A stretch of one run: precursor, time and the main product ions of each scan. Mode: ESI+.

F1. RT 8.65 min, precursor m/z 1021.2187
167.1348 28; 216.9249 25; 217.8258 23; 226.9520 30; 231.0814 22; 245.0804 27; 264.9345 29; 270.9779 32; 309.1524 30; 358.2036 30; 358.3128 25; 359.0534 31; 374.3069 28; 395.3057 23; 433.0878 23; 440.3706 27; 467.0920 28; 475.7577 21; 479.8253 25; 508.0746 34; 511.2603 27; 512.2734 21; 541.1165 100; 541.1617 30; 542.1187 42; 615.1459 29; 618.1226 27; 623.3938 21; 637.8177 28; 736.4741 23; 755.4834 25; 804.3173 24; 1018.1757 23; 1019.1985 37; 1019.6242 22; 1021.2168 31.

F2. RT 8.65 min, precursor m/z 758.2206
99.1112 28; 108.0866 26; 129.9901 28; 147.0644 96; 149.0447 31; 167.0524 42; 221.0803 74; 223.0639 26; 225.0043 28; 225.0411 35; 238.1170 28; 248.1309 26; 251.0488 26; 266.9958 31; 274.2081 25; 281.0527 53; 282.0577 35; 299.0614 69; 300.0615 58; 326.9651 34; 341.0159 32; 342.0284 27; 344.9796 30; 355.0705 41; 358.2563 26; 359.0274 100; 360.0278 30; 415.0360 81; 417.0372 39; 418.0406 32; 429.0923 26; 430.0918 30; 432.0860 28; 462.9600 33; 755.4994 67; 756.5051 44.

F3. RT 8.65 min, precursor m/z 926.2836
107.9674 12; 110.8968 12; 129.9922 16; 171.0973 16; 225.0640 14; 226.9640 14; 234.9763 11; 246.1940 12; 249.9935 11; 253.1788 12; 260.1328 13; 266.9979 12; 284.0335 13; 297.1422 13; 301.0732 12; 319.9356 13; 349.9272 12; 356.0672 18; 411.0747 14; 453.9469 12; 565.9630 26; 587.4333 16; 608.4032 16; 657.9748 13; 675.9438 14; 677.9739 17; 702.4385 12; 789.9941 22; 790.9820 29; 890.1088 12; 905.5425 12; 922.0051 100; 922.8675 13; 923.0159 69; 924.0021 55; 926.2844 61.

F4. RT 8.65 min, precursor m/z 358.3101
91.0550 13; 120.0794 13; 148.1079 10; 176.1402 5; 189.1624 11; 193.8694 8; 200.1435 15; 206.8580 11; 212.1528 14; 223.0412 15; 228.1710 9; 230.1474 10; 244.1746 11; 245.1677 7; 246.1883 12; 251.1750 12; 258.1943 13; 259.1995 13; 262.1623 9; 268.2948 15; 276.8212 9; 293.8646 11; 327.2104 10; 328.2769 12; 329.2576 13; 337.8696 17; 340.3068 11; 342.2805 22; 343.1729 8; 343.2829 36; 355.2339 10; 356.2625 9; 356.2926 18; 358.3097 100.

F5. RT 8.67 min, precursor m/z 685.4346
71.8876 11; 122.0899 11; 129.9831 13; 138.1025 13; 147.0707 11; 184.8919 11; 207.0385 23; 213.1048 10; 214.1492 12; 239.0916 11; 258.1529 12; 271.9323 11; 281.0534 16; 285.0172 21; 341.0233 17; 355.0428 12; 355.0673 12; 356.0616 15; 359.0290 14; 361.0269 10; 373.0951 10; 395.2584 13; 421.2618 10; 429.0941 13; 474.3059 10; 485.5713 12; 496.2516 10; 515.3911 11; 525.8540 14; 586.4307 12; 592.4370 11; 597.3252 14; 645.3588 15; 646.3665 14; 652.7729 11; 685.4370 100.

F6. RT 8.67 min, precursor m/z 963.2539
147.0620 50; 149.0488 61; 150.0445 26; 167.0574 26; 207.0345 44; 221.0858 66; 223.0651 35; 223.0862 28; 225.0142 21; 225.0450 46; 226.0397 30; 227.0412 27; 239.0945 44; 281.0552 71; 282.0557 45; 283.0465 23; 285.0063 44; 287.0097 21; 299.0636 73; 300.0646 40; 320.8727 21; 324.9893 25; 341.0145 43; 342.0169 58; 343.0206 30; 355.0705 85; 356.0646 22; 359.0274 100; 360.0273 26; 375.2537 25; 400.9850 34; 415.0317 27; 416.0412 21; 418.9926 23; 429.0828 57; 430.0884 24.

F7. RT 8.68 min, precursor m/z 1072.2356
263.9475 21; 273.2105 21; 281.0585 26; 282.0079 21; 299.0633 33; 301.0595 30; 355.0659 68; 356.0630 22; 359.0322 32; 359.0653 30; 362.9391 27; 415.0499 23; 430.1027 21; 432.1069 20; 435.0784 23; 467.1023 33; 468.1124 34; 471.0940 25; 507.1450 20; 541.1213 100; 541.1802 20; 542.1207 79; 543.1191 56; 544.1093 36; 581.1506 20; 615.1413 44; 617.1390 23; 663.7618 27; 689.1460 37; 786.5240 22; 1003.2331 57; 1004.2547 41; 1005.2313 93; 1006.2369 79; 1007.2186 31; 1007.2782 22.

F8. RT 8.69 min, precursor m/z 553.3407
132.0835 4; 209.9811 4; 217.1622 4; 221.8270 4; 235.0516 4; 267.0052 5; 286.2177 4; 301.1420 4; 313.1781 4; 358.1694 5; 385.1633 7; 407.7601 4; 409.9614 4; 418.4229 5; 419.2416 5; 439.4352 4; 441.2137 40; 441.3440 4; 442.2178 14; 443.2288 4; 443.3360 5; 465.9840 4; 472.1956 4; 496.7122 4; 497.2797 100; 497.3534 6; 498.2780 79; 499.2839 15; 509.3878 4; 511.3904 5; 550.6215 6; 551.3512 7; 551.3651 9; 551.3984 6; 551.4288 8; 551.6298 8.

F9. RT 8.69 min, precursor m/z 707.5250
107.0737 25; 109.0641 7; 121.0977 9; 121.9798 10; 122.0972 100; 123.0976 25; 124.0859 10; 178.1586 9; 191.1520 7; 215.1286 7; 226.9548 8; 245.9254 7; 277.2185 8; 306.1230 8; 324.8921 7; 362.1844 21; 418.2451 23; 419.2480 11; 449.2734 8; 474.0484 7; 474.3117 30; 475.3125 8; 530.3739 29; 531.3909 15; 532.3771 7; 535.3156 7; 586.4296 34; 587.4426 9; 588.4508 12; 641.3305 7; 663.9610 7; 669.4421 40; 670.4365 23; 684.4041 8; 687.4377 8; 705.5611 8.

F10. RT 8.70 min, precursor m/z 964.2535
72.0040 16; 147.0665 51; 149.0445 100; 167.0517 37; 207.0388 21; 208.0354 24; 221.0880 30; 223.0858 22; 225.0420 45; 227.0388 22; 239.0933 36; 267.9915 36; 269.0024 19; 281.0495 61; 282.0844 16; 283.0488 26; 285.0109 21; 299.0607 85; 300.0573 30; 301.0577 16; 326.9579 17; 341.0166 66; 342.0139 24; 343.0153 20; 344.0148 21; 355.0688 77; 358.0602 22; 359.0287 60; 360.0257 23; 361.0250 20; 369.1214 17; 374.2989 16; 417.0403 21; 429.0913 36; 503.1034 22; 961.6356 17.

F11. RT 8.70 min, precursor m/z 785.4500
84.0776 13; 106.0383 14; 112.9412 15; 121.0912 16; 122.0956 36; 123.1034 15; 124.0903 18; 136.1134 27; 137.1171 17; 140.0788 19; 149.1050 16; 161.1149 18; 194.1853 13; 198.1100 15; 198.9597 16; 199.1198 25; 200.1378 13; 202.1164 14; 225.1505 16; 238.1199 19; 248.2342 15; 256.2024 15; 258.1813 16; 360.2403 13; 495.3380 13; 536.0204 14; 566.4082 14; 608.4043 22; 613.4253 15; 648.5634 20; 652.3501 14; 709.8740 13; 715.4689 17; 782.1820 16; 783.1892 52; 785.4508 100.

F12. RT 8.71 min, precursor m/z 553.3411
59.0242 4; 155.0692 3; 157.0935 3; 170.0964 3; 185.1516 4; 199.1002 4; 202.2353 3; 235.0474 5; 237.1903 4; 247.9239 3; 254.0630 3; 254.7900 3; 283.2624 4; 291.1210 4; 298.3489 3; 299.3453 3; 300.3620 3; 346.2546 4; 385.1555 8; 386.1675 4; 441.2145 11; 442.2203 10; 443.2203 3; 469.0352 3; 496.3930 3; 497.2787 100; 498.2804 26; 499.2779 8; 512.4050 4; 529.9921 3; 550.6232 9; 551.3569 7; 551.6269 5.

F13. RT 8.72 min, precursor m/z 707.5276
105.8928 6; 107.0716 20; 121.0956 7; 122.0966 100; 123.0944 36; 124.0915 10; 175.1299 8; 176.1401 6; 197.9784 6; 224.0588 7; 250.0752 10; 339.3344 6; 362.1841 11; 405.1921 6; 418.2516 18; 419.2460 8; 419.2758 12; 420.7264 6; 474.3137 49; 475.3045 17; 476.3277 6; 530.3728 24; 531.3767 15; 545.3458 6; 583.3976 6; 586.4318 15; 587.4367 6; 609.4146 6; 653.5607 6; 669.4413 12; 705.5286 14; 705.8022 10.

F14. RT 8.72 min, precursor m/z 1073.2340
184.1266 21; 212.0223 25; 226.9501 27; 231.1387 23; 248.1841 24; 281.0648 21; 295.0940 25; 341.0037 35; 355.0730 32; 356.0775 21; 359.0240 34; 433.0790 26; 467.1080 54; 469.1024 33; 482.9955 24; 507.0894 25; 508.0965 27; 509.0753 31; 510.0840 21; 541.1216 100; 542.1078 37; 543.1187 22; 544.1176 21; 544.2123 28; 548.1100 25; 608.4135 24; 615.1372 38; 616.1245 35; 617.1414 29; 1003.2482 65; 1004.2527 30; 1005.2354 85; 1006.2377 32; 1007.2347 44; 1007.2549 30; 1007.3191 23.

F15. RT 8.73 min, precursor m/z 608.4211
107.8703 1; 147.0641 1; 149.0455 1; 150.0496 1; 167.0524 1; 221.0873 1; 223.2077 1; 239.0936 1; 266.9968 2; 268.0031 1; 269.0190 1; 281.0487 1; 285.0128 3; 299.0586 2; 323.8027 1; 326.9692 1; 343.9550 1; 349.1532 1; 349.8304 1; 355.0696 2; 356.0773 1; 377.4207 1; 377.8268 1; 400.9834 2; 402.9679 1; 418.9972 1; 473.2258 1; 556.3419 1; 571.2895 1; 575.2399 1; 576.3813 1; 601.2305 1; 605.3842 1; 605.4372 1; 606.3708 1; 608.4203 100.

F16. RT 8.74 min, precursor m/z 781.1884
124.0882 6; 158.9647 6; 177.0871 8; 207.0286 5; 209.0262 5; 225.0372 9; 225.0640 6; 281.0415 9; 300.0656 10; 315.9432 6; 359.0296 10; 362.0258 7; 372.1075 5; 374.1143 6; 393.2073 6; 424.9543 5; 430.0653 6; 493.2941 6; 608.4117 5; 612.8738 7; 627.4327 6; 633.3470 6; 677.4349 6; 693.9858 8; 694.9365 6; 750.5516 7; 767.4781 6; 777.4628 7; 777.5636 6; 778.5286 7; 778.5646 6; 778.6149 8; 779.0229 11; 779.4938 21; 779.6802 5; 781.1863 100.

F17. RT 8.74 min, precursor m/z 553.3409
115.9655 39; 123.1212 43; 129.9854 46; 155.0742 42; 169.0986 53; 171.0661 42; 172.0384 31; 183.1127 36; 184.8864 43; 185.8864 32; 197.9785 35; 235.0557 31; 266.2189 37; 278.1805 37; 282.1783 34; 282.2819 41; 294.1991 32; 299.3627 32; 300.0690 37; 308.2083 33; 321.9395 32; 344.1876 37; 358.2036 31; 384.2137 47; 386.1159 35; 386.3193 46; 425.1923 36; 441.2235 38; 442.2144 35; 465.2444 41; 465.3530 32; 466.3410 37; 497.2784 50; 511.3954 31; 550.3305 36; 550.6217 100.

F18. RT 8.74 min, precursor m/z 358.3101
44.9392 4; 115.0557 4; 145.0214 5; 146.0971 4; 148.1128 4; 175.1300 4; 188.1072 4; 199.1255 4; 202.1230 4; 210.1255 4; 214.1549 3; 224.7715 4; 225.8500 5; 230.1515 6; 244.1658 9; 245.1756 4; 246.1784 4; 246.9973 3; 258.2231 4; 268.3029 4; 275.0722 3; 292.2531 4; 293.2202 4; 296.2578 4; 300.2346 4; 315.6567 3; 317.8706 5; 327.9164 4; 328.2618 9; 329.2653 4; 341.3687 3; 342.2791 37; 343.2831 17; 344.2937 14; 358.3107 100.

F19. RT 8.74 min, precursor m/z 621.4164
87.0008 10; 116.9937 11; 122.0898 10; 133.0782 16; 215.1667 10; 238.1723 10; 289.1413 12; 293.1247 12; 308.2013 16; 313.1758 10; 340.3628 11; 341.3466 11; 347.1738 11; 396.7514 14; 399.1256 11; 402.1812 12; 415.3105 12; 419.2542 12; 451.7831 12; 463.4187 11; 475.3280 13; 484.1818 12; 520.2822 10; 528.2755 13; 577.3374 22; 579.3429 15; 579.4291 11; 587.8724 12; 618.3985 24; 618.4162 17; 618.4691 12; 619.4061 22; 619.4515 11; 619.6774 11; 619.9152 10; 621.4146 100.

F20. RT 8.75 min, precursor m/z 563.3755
105.0712 12; 129.9695 9; 129.9899 11; 158.9608 9; 184.8891 11; 184.9757 11; 226.9464 12; 273.1610 9; 316.0175 9; 316.2581 14; 317.1968 9; 344.1691 9; 345.4220 9; 359.1610 9; 361.8819 12; 372.2625 12; 403.2236 11; 424.2858 14; 446.2709 14; 462.2540 9; 474.7294 9; 484.8389 9; 494.6565 9; 498.3685 10; 523.3873 10; 526.4114 9; 537.4318 13; 538.3411 11; 538.6275 12; 547.2486 11; 560.3661 9; 560.8577 9; 561.3967 41; 561.4545 14; 561.5287 9; 563.3758 100.

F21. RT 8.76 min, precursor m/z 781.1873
94.0649 7; 122.1014 7; 184.8862 7; 196.2069 9; 198.9850 7; 199.1310 7; 200.1068 8; 209.0075 9; 223.0670 14; 225.0422 8; 228.0506 7; 265.9525 8; 268.0141 7; 269.0025 8; 283.0533 8; 283.2657 8; 299.0548 10; 343.0154 7; 356.0724 8; 373.1255 8; 414.7670 7; 465.3270 7; 474.3055 10; 489.3763 9; 532.1569 7; 554.2264 8; 608.4225 7; 682.2347 8; 694.0091 8; 719.9372 8; 720.0974 7; 734.9622 7; 779.0614 7; 779.4871 7; 779.5419 10; 781.1849 100.

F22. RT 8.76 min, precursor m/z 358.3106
121.8502 4; 141.0510 5; 149.0516 4; 157.0807 4; 164.0842 6; 168.8268 4; 174.1462 5; 178.1188 6; 189.1185 6; 201.9806 5; 203.0711 4; 214.1082 5; 216.1399 4; 230.1534 4; 244.1589 5; 245.1805 6; 246.1862 4; 250.1192 4; 259.1801 4; 260.1326 5; 264.8566 5; 268.1023 4; 273.2101 5; 286.1572 5; 286.2163 4; 288.2146 4; 290.2625 3; 313.1649 4; 327.2547 4; 328.2569 6; 342.2770 53; 343.2825 29; 344.2886 7; 356.2210 4; 356.2510 4; 358.3114 100.

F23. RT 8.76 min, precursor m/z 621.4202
122.0986 12; 137.1358 13; 164.9522 12; 224.9206 11; 225.1236 10; 260.1262 13; 265.9525 11; 271.1338 17; 278.1372 12; 280.7923 11; 313.1892 14; 321.1327 11; 329.1716 12; 340.3764 15; 377.2118 11; 400.1400 16; 409.1519 14; 411.1318 11; 425.2196 12; 474.2913 11; 506.3083 11; 513.2917 17; 537.4038 13; 553.6362 12; 561.3571 11; 561.8995 12; 567.3222 21; 573.3365 12; 578.3476 15; 579.3322 12; 581.9227 12; 618.4224 16; 619.1420 11; 619.4117 39; 619.8851 14; 621.4194 100.

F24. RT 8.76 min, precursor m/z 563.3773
90.9752 9; 122.1008 8; 134.9999 8; 137.1381 10; 158.9621 11; 162.1346 10; 182.8972 9; 213.1046 8; 236.1798 9; 242.9134 11; 273.1115 8; 345.2110 10; 347.1699 8; 351.7126 8; 354.1692 8; 359.0929 10; 394.2180 10; 432.9633 8; 437.4017 13; 463.2642 9; 480.3658 11; 509.9244 10; 510.4953 11; 521.3585 9; 522.1859 13; 523.3841 8; 524.4259 8; 530.3770 9; 543.8130 9; 560.3249 10; 560.4091 8; 560.5075 9; 561.3074 13; 561.3964 28; 563.3769 100.

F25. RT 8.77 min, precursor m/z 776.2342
118.9696 24; 123.9440 21; 149.0452 58; 157.1306 21; 191.0019 21; 191.1300 21; 207.0348 46; 219.1731 84; 219.2114 21; 220.1789 27; 223.0618 50; 227.0354 26; 232.9305 24; 266.9988 42; 281.0495 28; 285.0119 30; 299.0639 100; 299.2213 22; 300.0605 21; 304.1613 21; 341.0112 41; 355.0724 89; 356.0741 29; 357.0638 43; 373.0897 25; 375.0617 20; 415.0386 30; 429.0896 39; 430.0852 22; 455.5345 21; 509.3282 26; 539.5422 22; 567.4424 20; 772.5659 22; 773.5844 69; 774.5859 80.

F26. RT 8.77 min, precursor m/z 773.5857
109.0787 13; 159.8970 14; 179.0044 14; 187.1339 14; 189.1431 21; 190.1435 14; 219.0847 15; 219.1747 100; 220.1785 28; 223.0636 32; 225.0419 21; 226.9459 12; 266.9979 24; 269.8617 13; 270.1822 13; 281.0499 24; 283.0313 18; 285.0129 31; 287.0096 13; 299.0764 18; 303.1313 13; 303.1679 17; 305.1917 16; 355.0679 60; 356.0663 31; 358.3051 13; 415.0319 20; 429.0703 21; 453.2816 15; 505.4399 14; 666.3840 13; 706.1301 15; 715.4345 20; 736.5007 13; 771.4706 16; 773.5812 55.

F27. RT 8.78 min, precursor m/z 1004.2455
147.0620 3; 149.0426 5; 150.0480 6; 223.0674 7; 224.0668 3; 225.0437 4; 226.0391 4; 267.0006 3; 268.9906 3; 269.9977 3; 281.0538 9; 282.0466 5; 283.0446 3; 285.0052 9; 286.0063 3; 298.0815 4; 299.0592 8; 300.0652 5; 341.0131 5; 342.0176 3; 343.0200 4; 346.9735 4; 355.0674 10; 356.0703 10; 357.0684 15; 358.0603 7; 360.0309 6; 361.0213 11; 371.0963 4; 372.1024 5; 373.0991 6; 430.0847 3; 431.0881 3; 432.0827 4; 445.1294 4; 1004.2414 100.

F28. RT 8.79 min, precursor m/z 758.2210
83.9445 17; 133.9475 17; 147.0637 35; 148.0594 16; 149.0462 49; 167.0593 20; 192.0061 16; 207.0320 35; 221.0839 73; 223.0887 18; 225.0379 35; 226.0564 15; 239.0956 20; 267.0035 29; 281.0522 70; 282.0525 20; 285.0016 24; 299.0612 100; 300.0663 22; 301.0876 16; 341.0201 74; 342.0078 19; 355.0694 38; 356.0677 26; 359.0286 24; 360.0311 25; 415.0337 29; 416.0296 22; 417.0249 21; 418.0295 18; 430.0857 40; 431.0963 25; 497.3292 17; 504.1144 24; 703.4250 16; 755.5925 20.

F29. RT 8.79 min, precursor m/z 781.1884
118.1028 27; 122.1008 26; 123.0947 24; 142.1238 30; 171.1051 27; 175.1352 32; 199.1311 29; 221.1813 32; 242.2842 26; 268.0014 26; 268.9928 28; 270.2804 30; 285.0170 32; 299.0665 28; 301.1352 26; 332.7962 26; 346.7956 32; 359.0327 28; 373.1717 30; 400.2794 25; 432.9551 34; 494.3200 31; 535.3481 35; 579.3906 27; 610.7273 26; 658.8172 34; 719.4996 26; 747.3704 29; 777.5599 32; 778.5834 40; 779.0115 25; 779.3283 27; 779.4005 28; 779.5043 66; 779.5433 46; 781.1841 100.

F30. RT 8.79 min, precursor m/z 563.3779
48.9642 10; 105.0691 8; 158.9622 18; 191.1713 8; 226.9502 13; 248.0963 8; 281.0593 9; 282.2751 10; 322.2501 8; 327.3255 9; 328.2047 10; 330.2450 7; 332.1756 7; 356.9539 7; 357.2436 7; 378.2834 8; 380.9280 9; 391.2639 8; 408.6932 9; 447.3646 8; 461.2823 8; 474.8854 9; 477.6565 8; 504.2863 9; 508.4290 8; 521.3598 8; 523.3890 9; 525.3896 9; 539.4221 7; 543.4048 9; 560.3821 8; 561.1403 9; 561.3929 48; 561.5176 7; 563.3749 100.

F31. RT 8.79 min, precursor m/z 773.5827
95.0850 9; 131.8641 9; 148.0643 11; 151.0801 13; 151.9670 13; 158.9586 9; 164.9215 9; 177.1243 10; 219.0877 11; 219.1743 100; 220.1776 16; 221.1932 10; 226.9580 10; 230.9815 9; 232.0111 12; 267.1581 9; 268.9961 10; 299.0714 11; 301.0972 11; 303.1754 21; 305.1982 10; 309.1978 9; 312.3872 10; 314.1873 10; 343.1654 9; 359.0206 10; 362.9237 16; 408.2708 11; 513.2873 9; 552.2791 10; 592.6981 13; 641.5677 9; 694.0020 10; 713.9528 9; 771.6299 17; 773.5851 65.

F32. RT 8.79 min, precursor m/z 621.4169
102.0915 14; 129.9603 10; 160.0858 10; 164.1352 9; 168.9329 9; 177.0685 10; 186.9449 9; 214.9186 9; 240.9570 24; 242.9561 46; 258.1335 13; 305.1097 12; 321.2184 10; 340.3547 12; 343.0880 12; 375.1929 9; 386.3152 9; 409.1518 18; 412.1463 11; 446.1699 9; 511.2661 19; 537.3394 10; 555.4923 9; 570.3288 9; 570.6378 9; 571.8698 10; 577.3272 11; 578.3354 9; 579.3206 17; 579.3632 15; 617.4150 10; 618.4540 9; 618.4886 11; 619.4044 27; 619.9051 12; 621.4189 100.

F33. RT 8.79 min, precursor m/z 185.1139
73.0600 35; 106.1449 29; 114.9511 32; 118.9609 35; 128.0471 51; 130.0738 42; 140.0553 42; 142.0644 37; 143.0888 57; 144.0812 58; 153.0460 47; 154.0671 18; 155.0590 39; 156.0810 31; 157.0758 39; 158.0951 80; 168.0818 53; 169.0772 100; 170.0419 38; 170.0925 62.

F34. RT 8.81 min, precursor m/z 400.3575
106.0649 11; 109.1057 9; 120.0858 13; 157.1056 10; 158.0975 8; 161.1881 9; 163.9924 12; 203.0852 7; 208.1365 9; 218.1547 11; 227.9153 9; 230.1412 11; 245.1737 7; 258.1877 10; 270.9187 8; 283.2422 11; 298.1687 7; 303.1658 8; 312.3097 7; 322.8076 8; 323.8884 8; 324.1248 9; 339.2792 8; 354.3189 8; 369.7460 10; 370.3089 9; 379.3290 10; 383.1257 9; 383.7492 11; 384.3269 25; 385.3352 8; 400.3555 100.

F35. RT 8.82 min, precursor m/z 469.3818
107.0737 24; 115.0599 26; 119.0759 20; 121.0912 19; 131.0858 20; 162.0965 15; 163.1524 21; 180.0017 22; 184.8998 17; 187.1474 16; 204.1730 30; 215.1899 24; 225.1624 27; 234.0344 23; 235.1165 17; 252.1820 25; 259.2025 21; 262.1846 22; 272.2077 21; 290.0827 23; 309.1171 15; 312.1620 18; 321.1326 23; 359.0023 14; 375.2660 18; 402.1888 20; 406.2102 19; 421.2408 17; 425.3192 17; 454.2184 19; 466.3019 20; 466.3621 16; 466.4094 27; 467.3324 26; 467.3846 100; 467.8160 24.

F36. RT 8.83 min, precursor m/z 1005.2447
90.0983 5; 216.9223 5; 217.9253 5; 221.0745 5; 223.0625 5; 227.0536 5; 239.1004 6; 265.9587 6; 267.0021 5; 268.9935 4; 281.9839 6; 300.0654 5; 301.0581 8; 342.0303 5; 343.0077 11; 347.9933 4; 355.0681 11; 356.0065 5; 356.0741 11; 357.0673 7; 358.0669 5; 372.0984 5; 417.0395 7; 427.8634 5; 431.0898 8; 433.0829 7; 449.1095 5; 537.3961 8; 675.0995 5; 860.5308 5; 962.6527 5; 1002.2930 8; 1002.3464 5; 1003.2387 96; 1003.6862 6; 1005.2397 100.

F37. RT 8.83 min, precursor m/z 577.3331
67.0296 13; 83.0133 11; 115.8468 11; 170.9425 10; 186.9491 25; 188.9540 11; 194.8069 10; 196.9490 11; 218.0957 11; 223.0587 11; 240.9603 100; 241.9599 9; 242.9611 22; 243.0590 12; 257.1300 11; 269.2634 12; 280.1421 15; 337.1304 10; 349.1750 10; 349.9489 11; 363.2266 10; 365.1561 10; 409.1503 47; 410.1451 19; 412.1481 17; 443.2900 15; 488.0909 9; 493.2004 10; 509.4026 11; 535.3766 10; 536.4255 12; 538.3864 10; 574.4755 10; 575.3593 9; 575.3785 14; 575.4158 14.

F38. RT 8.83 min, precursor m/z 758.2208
80.0054 16; 149.0421 28; 161.9292 14; 207.0297 24; 221.0874 30; 222.0834 19; 223.0644 20; 225.0408 24; 227.0320 14; 239.0988 17; 257.1651 15; 281.0498 58; 282.0517 16; 283.0494 19; 295.0990 25; 299.0638 100; 300.0594 38; 301.0579 21; 324.9937 16; 341.0177 20; 342.0165 16; 344.9809 25; 346.9739 15; 355.0694 28; 356.0756 18; 359.0282 33; 360.0278 17; 361.0269 20; 400.9925 17; 415.0328 53; 416.0348 29; 417.0405 21; 429.0815 29; 430.0733 19; 537.3947 17; 704.7708 19.

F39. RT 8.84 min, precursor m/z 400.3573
101.9366 6; 122.0984 8; 172.0199 7; 175.1534 8; 176.1135 8; 177.1637 9; 202.1190 11; 211.2461 6; 216.1279 8; 218.1575 8; 228.1315 6; 228.9078 6; 237.1317 8; 238.0766 6; 240.1911 7; 244.1685 6; 245.1699 6; 247.1846 6; 258.1725 6; 259.2055 6; 265.1155 6; 272.2107 6; 274.2142 6; 274.7088 6; 287.2273 8; 295.2339 9; 297.1349 6; 341.1806 6; 359.2132 7; 383.8620 6; 384.3216 32; 384.6540 6; 385.3270 15; 386.3409 9; 398.4214 9; 400.3554 100.

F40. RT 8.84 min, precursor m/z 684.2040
149.0444 32; 221.0822 20; 223.0676 20; 224.0621 20; 225.0412 24; 228.1466 20; 239.0975 59; 240.0938 24; 247.2190 23; 268.9793 28; 281.0409 31; 283.2687 20; 285.0097 59; 299.0596 37; 324.9862 25; 341.0162 52; 342.0108 24; 343.0117 23; 355.0634 33; 356.0805 42; 359.0262 100; 360.0290 51; 376.2726 22; 441.2003 23; 447.2377 20; 497.2708 25; 538.4141 20; 597.3142 20; 621.3967 25; 629.0856 20; 646.3599 23; 650.4415 27; 680.4609 48; 680.9349 28; 681.4073 23; 681.5003 20.

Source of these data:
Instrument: maXis
This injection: run type: standard; dose: 10 µM; extract: methanol
Project: NIH Pharmacologically Active Library
Repository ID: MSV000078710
